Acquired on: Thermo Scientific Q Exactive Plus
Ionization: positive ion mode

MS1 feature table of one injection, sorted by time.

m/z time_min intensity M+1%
633.387 11.23 5.8e5 -
633.587 11.23 5.7e5 -
643.603 11.23 5.5e5 -
539.508 11.23 5.0e5 -
527.990 11.23 5.0e5 -
632.394 11.23 4.9e5 -
643.401 11.23 4.8e5 -
630.181 11.23 4.8e5 -
643.804 11.23 4.8e5 -
539.341 11.23 4.5e5 -
533.665 11.23 4.5e5 -
639.341 11.23 4.5e5 -
572.339 11.24 3.6e6 82
549.516 11.24 1.6e6 60
513.637 11.24 1.6e6 83
566.664 11.24 1.3e6 74
560.988 11.24 1.2e6 76
549.349 11.24 1.0e6 133
469.352 11.24 9.3e5 -
655.813 11.24 9.1e5 -
656.014 11.24 7.8e5 -
218.154 11.24 7.5e5 -
555.312 11.24 7.3e5 104
632.193 11.24 7.1e5 -
502.287 11.24 7.0e5 74
631.993 11.24 5.9e5 -
535.327 11.24 5.6e5 67
546.846 11.24 5.5e5 -
652.408 11.24 5.4e5 -
546.679 11.24 4.8e5 -
556.855 11.25 1.7e6 -
556.687 11.25 1.1e6 133
664.618 11.25 9.0e5 -
539.827 11.25 6.9e5 -
545.503 11.25 5.9e5 -
542.832 11.25 5.0e5 -
641.200 11.25 4.5e5 -
548.341 11.25 4.5e5 -
640.999 11.25 4.4e5 -
587.014 11.27 3.7e6 84
